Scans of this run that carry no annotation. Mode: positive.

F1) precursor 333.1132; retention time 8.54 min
88.9793 9; 101.0613 6; 104.1125 4; 111.1178 5; 195.0469 3; 204.9193 5; 213.0545 5; 220.8840 4; 225.8488 3; 264.9935 4; 269.8354 7; 280.9096 6; 287.9516 3; 297.0651 6; 301.0411 5; 302.2280 3; 315.0985 7; 333.1129 100

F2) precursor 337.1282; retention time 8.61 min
88.9781 12; 93.9807 16; 185.9172 9; 187.9940 13; 194.1147 13; 213.9787 16; 249.1088 29; 262.8716 8; 265.8841 11; 272.8884 20; 272.9383 10; 277.1044 17; 277.8346 13; 279.0856 9; 282.8852 10; 286.9209 11; 291.1176 8; 337.1261 100

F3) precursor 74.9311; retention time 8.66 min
65.9777 9; 74.9311 100

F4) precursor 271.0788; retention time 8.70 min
84.9588 100; 116.9320 75; 149.0272 28; 167.0689 56; 178.9983 53; 179.0298 40; 188.9445 45; 203.9135 70; 206.9403 52; 224.9097 27; 225.0696 96; 229.8459 35; 235.9199 90; 238.8999 69; 250.9086 88; 252.8496 56; 252.9069 39; 271.0822 61

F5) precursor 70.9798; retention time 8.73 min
70.9801 24; 71.0018 1; 71.0492 100; 71.0917 1

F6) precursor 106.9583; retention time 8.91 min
59.0076 67; 66.0462 8; 74.9311 100; 75.0029 69; 75.0424 1; 75.1021 1; 77.0181 15; 80.9994 11; 88.9521 21; 89.0187 30; 91.0526 8; 103.0057 17

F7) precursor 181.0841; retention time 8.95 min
84.9600 9; 88.9522 6; 104.9934 2; 116.9839 22; 119.0098 6; 119.0362 1; 148.9727 1; 149.0001 8; 149.0111 6; 152.9058 6; 161.1515 3; 162.9374 8; 162.9953 10; 163.0205 3; 164.9353 8; 181.0839 100

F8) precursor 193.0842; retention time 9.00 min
55.9348 9; 68.9979 9; 75.0095 24; 84.9604 100; 100.9989 9; 116.9305 12; 116.9627 8; 122.9665 15; 128.9539 14; 131.0094 10; 136.0512 34; 144.9378 21; 145.0300 13; 146.9602 10; 148.9983 14; 149.0242 26; 161.0206 20; 193.0868 27

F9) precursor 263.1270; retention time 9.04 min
84.0427 7; 113.0609 7; 125.0218 8; 152.0562 6; 154.9500 11; 158.9187 7; 164.9279 6; 174.0705 8; 182.9364 16; 189.0349 10; 196.0876 14; 197.8903 11; 198.9391 20; 200.9845 10; 234.9037 7; 241.0975 15; 242.9265 11; 263.1273 100

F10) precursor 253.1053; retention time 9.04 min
140.1469 7; 148.9682 12; 149.0934 13; 160.9897 13; 189.9129 5; 193.0836 6; 203.1718 2; 206.9803 3; 220.8589 10; 220.9430 2; 220.9688 6; 221.0085 10; 221.8681 2; 233.8896 11; 234.8961 10; 235.0274 2; 235.0922 2; 253.1060 100

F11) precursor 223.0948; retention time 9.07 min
84.9601 95; 89.0589 43; 119.0453 72; 144.9596 58; 146.9617 60; 149.0575 77; 158.9738 39; 172.9311 100; 172.9540 87; 176.9123 37; 190.0338 58; 190.9684 87; 191.1035 44; 192.9283 70; 194.8681 42; 204.9501 71; 205.0285 62; 205.0749 68

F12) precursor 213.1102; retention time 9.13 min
84.9615 100; 122.9382 17; 139.0088 54; 148.9582 16; 149.0272 72; 151.0238 7; 151.9172 12; 153.0204 7; 162.9351 34; 163.0188 10; 177.0304 57; 180.9550 51; 180.9708 41; 181.0720 58; 184.9179 20; 194.9159 15; 195.0314 73; 213.1080 15

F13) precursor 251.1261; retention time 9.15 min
83.0223 41; 84.9579 68; 96.9973 50; 111.0047 32; 121.0274 35; 140.9170 64; 147.0836 48; 169.0501 40; 169.8999 60; 186.9268 36; 189.1218 44; 190.9813 35; 205.1189 53; 205.9458 40; 215.9413 46; 215.9893 32; 232.9471 60; 251.1266 100

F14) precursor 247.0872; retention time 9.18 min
84.9586 10; 84.9967 8; 99.0305 11; 129.0219 42; 136.9309 8; 140.9165 32; 163.0761 7; 170.9290 11; 173.0471 37; 182.9626 17; 185.0415 9; 185.0597 10; 199.0611 6; 202.9255 12; 214.9185 11; 218.0897 13; 229.0305 6; 247.0871 100

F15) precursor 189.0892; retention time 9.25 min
55.9331 90; 55.9574 5; 55.9730 4; 56.9412 63; 74.9284 7; 84.9597 100; 87.0411 24; 127.0071 30; 129.0122 53; 138.9287 76; 141.0400 14; 144.9298 46; 144.9701 4; 148.9556 29; 170.9159 51; 170.9883 70; 172.0943 55; 181.9097 60

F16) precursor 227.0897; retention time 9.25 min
69.0689 13; 81.0686 23; 84.9590 100; 105.0512 11; 119.0486 15; 124.9922 27; 146.9660 16; 148.9572 22; 150.8708 32; 151.0452 10; 151.0668 14; 162.9722 28; 180.8947 9; 190.9372 8; 194.8674 13; 194.9059 7; 208.9105 13; 227.0936 10

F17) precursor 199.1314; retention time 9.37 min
84.9609 23; 120.9551 11; 127.9324 4; 133.0341 10; 134.9969 1; 137.0621 7; 138.9635 25; 149.9605 19; 150.9981 3; 166.9383 6; 166.9578 19; 180.9757 3; 182.1560 14; 182.1911 1; 199.1300 100

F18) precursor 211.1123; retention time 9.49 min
59.0696 10; 80.9471 35; 84.9605 59; 146.9310 19; 148.9384 18; 156.9383 97; 160.9889 35; 165.0896 42; 165.1284 3; 176.9155 21; 178.9504 18; 192.9414 10; 211.1118 100

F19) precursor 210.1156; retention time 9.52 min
57.0693 10; 80.9462 1; 84.9561 1; 146.0138 1; 193.9274 3; 210.1148 100

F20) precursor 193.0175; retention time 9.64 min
56.9631 5; 65.9159 2; 84.9616 33; 117.0006 17; 117.0211 1; 128.9847 4; 131.0130 6; 134.9687 2; 148.9232 8; 156.1360 20; 160.9912 100; 161.0411 1; 161.1470 2; 164.9246 3; 174.8860 28

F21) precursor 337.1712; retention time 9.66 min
73.0278 2; 83.0469 3; 232.1736 1; 275.0202 4; 275.0517 1; 277.1393 1; 287.0279 3; 290.8646 1; 295.9611 2; 303.9360 2; 304.8639 1; 304.8986 3; 305.0789 2; 305.1236 1; 318.8857 2; 318.9110 1; 329.1871 7; 337.1694 100

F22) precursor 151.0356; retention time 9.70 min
56.9640 9; 62.9567 26; 62.9814 18; 84.9587 27; 86.9538 35; 86.9650 22; 88.9988 24; 95.0100 10; 95.0863 11; 101.0092 14; 103.0138 100; 118.9738 34; 118.9863 21; 119.0109 52; 130.9995 11; 133.0214 24; 133.0333 14; 144.9626 12

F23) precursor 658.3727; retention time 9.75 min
53.9558 3; 575.2405 14; 575.3136 16; 609.7070 3; 622.1340 14; 626.7731 8; 651.9211 14; 653.6779 14; 654.3074 13; 654.5877 13; 655.1017 14; 655.2319 15; 655.4530 21; 656.1464 8; 656.4440 14; 656.5168 5; 656.7370 14; 658.3704 100

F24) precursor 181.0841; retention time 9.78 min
84.9604 100; 88.9529 19; 102.9810 10; 104.9903 28; 116.9324 52; 116.9731 25; 118.9434 12; 119.9266 25; 121.0068 10; 133.0018 21; 133.9121 20; 134.9431 26; 135.0996 24; 145.0038 20; 150.9425 18; 150.9632 53; 162.9350 10; 178.9489 14

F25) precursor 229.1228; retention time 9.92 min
67.0544 21; 68.9949 39; 82.9792 11; 84.9595 15; 101.9415 29; 118.9246 28; 134.9607 14; 136.9298 7; 151.9112 7; 164.9279 20; 178.8807 5; 178.9566 49; 183.0647 4; 190.9439 23; 196.9890 14; 197.0812 25; 212.1452 10; 229.1243 100

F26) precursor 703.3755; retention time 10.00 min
83.0462 8; 634.1448 9; 678.3551 9; 686.0762 8; 691.0601 9; 694.0927 6; 695.0392 10; 695.0770 9; 698.8389 9; 699.2297 9; 699.4045 10; 699.6877 9; 700.6421 9; 701.0044 8; 701.0844 9; 701.3856 9; 701.8342 9; 703.3731 100

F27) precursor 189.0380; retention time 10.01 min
84.9574 86; 84.9848 10; 85.0237 41; 92.9011 35; 114.9191 100; 114.9503 68; 120.9624 66; 140.9770 42; 144.9371 14; 156.9590 89; 156.9736 78; 157.0181 49; 157.0478 6; 159.0414 32; 171.0178 44

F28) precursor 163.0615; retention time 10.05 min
57.0706 4; 70.9794 3; 73.0144 3; 81.0307 2; 84.9603 100; 85.9463 4; 88.9899 6; 98.9382 2; 102.9715 3; 105.0091 5; 115.0401 2; 117.0182 3; 118.9459 2; 128.9726 2; 131.0263 3; 133.0513 54; 149.0460 2; 163.0596 12

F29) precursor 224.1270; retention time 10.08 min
178.0887 9; 191.9341 4; 204.9428 2; 206.0255 9; 224.1269 100

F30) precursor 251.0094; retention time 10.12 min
56.9653 3; 60.0789 11; 84.9579 10; 140.0264 6; 142.9838 6; 153.0898 13; 158.9812 9; 169.0592 13; 171.0802 3; 172.9304 5; 172.9670 4; 188.9723 50; 199.1779 7; 200.9286 8; 200.9684 4; 205.0027 100; 206.1164 4; 214.9383 4

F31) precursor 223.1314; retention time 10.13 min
56.9622 15; 83.0164 53; 84.9602 22; 96.9365 10; 97.0632 4; 148.9081 5; 153.8211 6; 160.9751 35; 161.0036 4; 179.9601 18; 186.9440 21; 186.9738 9; 190.9050 8; 191.1018 25; 191.2460 4; 204.0047 33; 223.1285 100

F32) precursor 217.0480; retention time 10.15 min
55.9338 81; 74.9339 41; 79.0522 41; 81.9486 65; 84.9594 45; 88.9531 40; 116.9322 98; 126.9408 100; 140.9813 38; 144.9242 28; 152.9799 62; 154.9915 79; 166.9959 76; 180.9121 51; 184.9590 46; 185.0022 26; 198.9304 18; 217.0488 35

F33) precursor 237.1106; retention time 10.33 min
56.9423 16; 84.9589 100; 111.0801 14; 135.0636 16; 163.0974 21; 164.0754 23; 165.0754 13; 172.9391 43; 174.9896 16; 175.0260 13; 177.0825 16; 186.9720 12; 190.9411 12; 191.0183 15; 192.9424 12; 204.8892 31; 218.9660 12; 218.9966 31

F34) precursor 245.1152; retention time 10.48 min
100.9921 42; 113.0288 80; 131.9178 19; 149.0913 12; 152.9989 15; 157.0325 100; 157.0527 45; 165.0572 53; 168.9262 23; 170.8482 35; 184.1676 50; 198.9157 49; 201.0787 47; 201.1558 3; 226.9085 24; 227.0287 20

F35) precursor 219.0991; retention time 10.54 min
84.0870 100; 84.1124 9; 84.9604 62; 85.0073 2; 113.0081 57; 126.8977 17; 142.9871 14; 161.0208 55; 168.9900 89; 169.0181 10; 198.0527 16; 201.9610 35

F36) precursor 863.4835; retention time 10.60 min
164.0139 1; 449.7673 3; 763.9064 2; 809.4724 1; 842.6415 3; 850.4948 2; 855.1749 5; 860.0393 5; 860.8303 3; 861.1995 3; 861.4752 5; 861.6553 1; 861.7046 1; 861.7611 5; 861.9731 5; 863.4825 100

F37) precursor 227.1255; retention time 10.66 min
52.9496 8; 67.9942 9; 83.8962 5; 115.1415 3; 148.9573 12; 153.0173 46; 176.9588 20; 177.9900 37; 181.0215 43; 190.9105 29; 191.0350 37; 194.9355 13; 195.0945 100; 195.9113 22; 195.9500 2; 209.0451 90; 209.1291 1; 227.1255 43

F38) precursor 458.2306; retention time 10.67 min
89.0572 20; 124.0788 20; 233.0667 44; 277.0994 19; 288.1400 12; 321.1182 14; 326.1479 14; 370.1661 24; 370.6819 29; 390.7035 23; 392.6886 26; 402.3866 12; 406.6790 17; 416.2203 18; 436.2135 23; 436.7217 16; 442.2227 29; 458.2341 100

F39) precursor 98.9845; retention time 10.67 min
70.9797 44; 78.9823 1; 80.9731 11; 81.0704 1; 82.9572 2; 83.0213 1; 98.9844 100

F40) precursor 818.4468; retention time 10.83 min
219.1380 2; 439.9321 6; 608.2251 6; 608.3039 1; 765.2990 7; 791.0613 6; 795.6630 3; 809.6135 5; 811.1774 4; 811.9600 6; 813.7932 6; 814.1301 6; 814.2165 8; 814.3554 1; 815.4509 6; 816.0063 2; 816.2325 6; 818.4423 100

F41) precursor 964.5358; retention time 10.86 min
810.4948 6; 839.3802 8; 875.0798 8; 888.5914 6; 899.5745 4; 915.9290 8; 916.4051 8; 922.6061 8; 941.1578 9; 944.1274 5; 947.7777 4; 957.9521 8; 958.5569 8; 959.3146 8; 962.5021 9; 962.6540 6; 962.8807 12; 964.5370 100

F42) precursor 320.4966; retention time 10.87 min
80.9461 33; 139.0703 100; 175.0575 19; 223.0707 59; 232.7705 84; 233.0646 96; 233.1294 32; 241.9193 51; 261.7917 81; 262.1213 34; 268.9196 63; 277.0933 91; 284.1366 55; 284.1628 14; 284.8768 26; 293.1401 22; 303.1123 21; 305.1135 67

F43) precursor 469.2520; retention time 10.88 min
254.1454 6; 320.1203 1; 410.1567 6; 417.8517 1; 429.0313 4; 461.2649 16; 461.3629 1; 461.7644 1; 469.2507 100

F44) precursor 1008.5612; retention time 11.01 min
606.7676 2; 813.6503 7; 813.8217 3; 844.6414 7; 877.6940 7; 953.1851 2; 975.7394 7; 983.2126 2; 983.4624 7; 991.0115 4; 999.7987 4; 1004.3741 7; 1004.4518 9; 1004.6589 2; 1005.6740 7; 1005.8219 4; 1006.2048 8; 1008.5593 100

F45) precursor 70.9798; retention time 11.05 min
70.9814 25; 71.0100 1; 71.0493 100; 71.1322 1

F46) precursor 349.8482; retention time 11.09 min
89.0601 32; 160.9717 3; 215.0580 4; 233.0691 26; 262.1218 14; 277.0964 8; 284.1410 29; 284.1837 2; 290.2332 8; 304.1561 4; 315.1527 6; 341.0943 3; 349.8488 100

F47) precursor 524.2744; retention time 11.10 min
80.9443 4; 89.0617 12; 97.0295 8; 97.0984 6; 233.0678 8; 265.1425 3; 304.1302 6; 326.1413 4; 348.1584 6; 449.2107 4; 458.2251 7; 458.7355 6; 479.2413 4; 480.2394 5; 502.2515 12; 502.7463 5; 515.2567 4; 524.2699 100

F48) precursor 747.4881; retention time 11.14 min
236.1322 2; 249.1493 2; 593.4657 4; 633.6777 4; 701.4832 8; 715.6091 4; 719.8387 4; 723.7011 3; 730.8585 4; 738.5980 4; 741.8107 4; 742.2142 3; 742.5665 4; 742.6329 4; 744.9453 4; 745.4849 4; 745.9198 2; 747.4880 100

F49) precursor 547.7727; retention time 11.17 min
97.0638 4; 189.0439 6; 211.1143 5; 233.0697 15; 277.0967 14; 278.1019 3; 321.1185 6; 414.2033 7; 436.2138 4; 449.2224 3; 458.7258 5; 480.7311 4; 481.2518 4; 502.2548 9; 502.7569 9; 524.2682 100; 524.7691 61; 525.2692 9

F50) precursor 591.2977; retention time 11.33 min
559.7996 1; 568.2962 25; 568.7957 13; 569.2918 1; 581.2941 1; 585.0623 1; 586.6261 1; 587.4344 1; 588.9215 1; 589.4328 1; 589.4666 1; 591.2972 100

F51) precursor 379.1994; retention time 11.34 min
67.0154 5; 89.0600 6; 116.0305 2; 131.0305 2; 136.9177 2; 161.0638 3; 175.0540 3; 177.1134 3; 188.1041 9; 196.0900 2; 210.1070 2; 232.1230 3; 240.1101 2; 321.1252 4; 322.1266 1; 337.1719 4; 364.8602 3; 379.1989 100

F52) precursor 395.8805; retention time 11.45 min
89.0576 33; 110.0592 29; 111.0402 100; 133.0856 13; 144.0709 38; 173.0598 12; 175.0556 29; 175.9748 10; 177.0828 58; 188.0979 37; 233.0656 10; 241.1143 17; 307.1343 34; 331.1646 15; 377.8583 11; 379.1917 34; 381.1959 31; 395.8797 88

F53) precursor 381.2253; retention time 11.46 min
89.0582 5; 133.0868 2; 177.1099 3; 210.1164 1; 257.8129 2; 272.8296 3; 276.1514 1; 287.1634 2; 349.1363 1; 357.9034 1; 379.1706 1; 381.2252 100

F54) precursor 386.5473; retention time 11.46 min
64.0063 48; 87.0360 14; 89.0606 100; 102.0150 21; 102.1176 21; 130.0473 29; 131.0585 34; 133.0860 37; 146.0716 39; 152.0592 94; 174.0699 18; 189.0386 14; 196.0872 21; 210.1136 9; 284.1427 32; 295.1759 10; 306.1524 12; 321.1246 10

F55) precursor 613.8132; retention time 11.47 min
56.9660 1; 233.0654 1; 235.1453 1; 452.2693 2; 545.9058 1; 589.8990 1; 590.2349 1; 590.3079 46; 590.5582 1; 590.8076 16; 591.3146 3; 598.0896 2; 598.2296 2; 600.2783 1; 608.4601 2; 612.0525 2; 612.2658 2; 613.8130 100

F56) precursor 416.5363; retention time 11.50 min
245.1930 9; 370.9048 3; 383.8929 9; 384.1705 6; 395.1964 10; 396.2086 5; 400.8671 53; 401.0768 12; 401.2029 100; 401.7149 25; 401.7655 6; 401.8685 25; 401.9106 3; 413.4683 3

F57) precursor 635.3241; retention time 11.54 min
145.0188 1; 571.9668 1; 591.0430 1; 604.8163 1; 612.3193 19; 612.8178 5; 613.0291 1; 613.3215 1; 614.7023 1; 621.7720 1; 623.3058 1; 629.9755 1; 631.8966 1; 632.2126 1; 633.2940 1; 633.3712 1; 635.3252 100

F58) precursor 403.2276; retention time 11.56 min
67.0173 1; 178.1161 1; 188.0993 2; 221.1127 1; 276.1582 1; 324.1830 1; 403.2275 100

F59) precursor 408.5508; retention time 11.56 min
67.0123 28; 89.0608 100; 133.0845 50; 134.0864 20; 174.0662 21; 175.0538 18; 218.0979 42; 227.1039 24; 233.0710 36; 240.1146 23; 262.1252 40; 284.1397 53; 321.1214 25; 360.8981 16; 361.6748 22; 374.6694 25; 392.1950 26; 393.8631 39

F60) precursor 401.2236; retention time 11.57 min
64.0059 13; 67.0157 7; 89.0602 100; 90.0645 9; 111.0594 5; 130.0450 12; 131.0631 14; 133.0851 23; 144.0752 10; 152.0576 8; 174.0751 21; 177.1110 5; 183.0743 6; 210.1121 5; 233.0719 5; 240.1107 7; 328.1566 6; 372.1930 5

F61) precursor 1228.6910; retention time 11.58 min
388.3166 1; 705.0465 1; 773.3723 5; 873.3619 5; 1069.2495 5; 1208.2626 2; 1210.7910 1; 1219.7058 5; 1223.6295 1; 1224.4512 6; 1224.6460 1; 1225.2402 2; 1225.5702 4; 1225.6605 1; 1225.8029 5; 1226.4948 3; 1226.5811 1; 1228.6940 100

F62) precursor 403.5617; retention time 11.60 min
67.0162 57; 89.0597 100; 133.0886 80; 212.1366 99; 254.1383 38; 265.1516 37; 287.6812 72; 368.2087 50; 397.2182 57

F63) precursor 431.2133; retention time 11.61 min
145.0178 52; 187.0258 28; 189.0426 23; 215.0604 17; 233.0711 59; 259.0857 41; 277.0951 58; 287.1425 18; 303.1147 18; 347.1333 18; 385.8381 23; 392.6910 19; 401.1989 36; 401.8715 27; 415.8764 100; 415.9106 33; 416.2094 44; 419.1964 19

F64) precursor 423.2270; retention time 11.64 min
67.0143 1; 71.0485 2; 74.0305 1; 89.0601 5; 111.0395 2; 133.0855 1; 144.0744 2; 166.0864 1; 177.1148 3; 205.0843 1; 221.1367 2; 233.0677 1; 240.1089 1; 277.0962 1; 365.1455 2; 381.2029 2; 393.8593 2; 423.2266 100

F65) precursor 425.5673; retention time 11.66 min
73.0273 28; 73.0634 33; 111.0599 93; 133.0856 98; 155.0710 100; 167.0796 19; 175.0546 64; 177.1097 43; 185.1008 88; 189.0911 21; 195.0607 32; 199.0967 45; 211.1300 53; 221.1368 19; 246.0715 45; 263.1079 67; 265.0995 62; 369.1432 22

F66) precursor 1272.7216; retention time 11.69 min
623.0458 1; 987.5483 1; 1132.2133 1; 1135.0424 1; 1193.7360 2; 1200.0720 1; 1269.5437 3; 1269.7958 2; 1272.7205 100

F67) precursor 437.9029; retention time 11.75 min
67.0151 2; 89.0606 9; 115.0722 1; 133.0862 2; 152.0596 2; 175.1005 1; 183.0765 3; 184.0570 1; 188.1023 2; 195.0620 1; 199.0953 1; 284.1388 1; 304.1110 1; 414.1983 2; 423.2257 4; 423.8950 1; 427.2328 2; 437.9015 100

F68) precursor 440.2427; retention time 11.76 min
89.0594 3; 107.0048 2; 111.0436 6; 124.0432 1; 144.0766 3; 166.0913 2; 175.0555 2; 176.0849 2; 195.0598 4; 220.1020 3; 263.1088 2; 307.1261 1; 351.1760 1; 365.1859 2; 374.2100 1; 394.8724 2; 410.8856 1; 440.2413 100

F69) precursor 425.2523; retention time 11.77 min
87.0423 1; 89.0593 1; 133.0841 3; 144.0742 1; 177.1101 1; 188.0989 1; 199.1265 2; 213.7898 2; 221.1349 1; 232.1308 1; 243.1538 2; 254.1390 1; 265.1602 1; 298.7186 1; 301.8456 2; 326.7980 1; 414.4900 1; 425.2538 100

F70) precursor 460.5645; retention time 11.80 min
89.0603 15; 145.0192 22; 189.0449 14; 233.0704 54; 259.0870 19; 277.0961 25; 303.1109 12; 307.1326 9; 321.1224 9; 323.2034 12; 395.2072 15; 415.8652 13; 416.2068 13; 427.2057 13; 435.8755 9; 438.9067 13; 445.2302 100; 445.9024 30

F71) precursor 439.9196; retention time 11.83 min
102.0655 41; 133.0860 54; 156.0835 57; 177.1106 54; 188.1000 41; 199.1224 100; 232.1344 66; 243.1541 58; 254.1372 41; 278.3360 60; 287.1749 41; 301.8414 62; 315.8701 40; 375.2150 40; 433.9221 55; 435.5058 46

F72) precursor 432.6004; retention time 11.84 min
80.0549 24; 89.0599 38; 102.0701 25; 124.0819 17; 133.0873 55; 155.0992 38; 177.1129 56; 199.1269 75; 221.1379 63; 243.1504 85; 265.1662 100; 266.1680 22; 287.1803 40; 295.1829 12; 309.1905 26; 417.9209 17; 419.2563 13; 428.2604 13

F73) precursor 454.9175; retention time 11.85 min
67.0162 4; 75.0106 2; 109.9073 3; 111.0431 14; 115.0722 3; 133.0574 5; 133.0834 6; 144.0771 3; 155.0724 4; 175.0538 4; 177.0858 2; 177.1140 2; 196.0689 2; 198.0994 3; 268.1542 3; 309.1272 2; 396.2140 2; 454.9186 100

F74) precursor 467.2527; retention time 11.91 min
67.0149 2; 87.0455 1; 89.0600 11; 90.0619 1; 111.0409 1; 122.0632 1; 133.0587 1; 133.0858 4; 144.0777 2; 166.0918 1; 177.1132 2; 188.1040 1; 218.1005 1; 221.1364 1; 233.0713 1; 437.9000 1; 452.9129 2; 467.2524 100

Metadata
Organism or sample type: Mus musculus
Instrument: 6545 Q-TOF LC/MS
Treatment: LPS ARDS plus IL4 engineered EVs
Latitude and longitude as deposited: 40.00 N, 83.02 W
Health: ARDS model
Extract: chloroform-methanol-water (1:3:1)
Material: bronchoalveolar lavage fluid
Data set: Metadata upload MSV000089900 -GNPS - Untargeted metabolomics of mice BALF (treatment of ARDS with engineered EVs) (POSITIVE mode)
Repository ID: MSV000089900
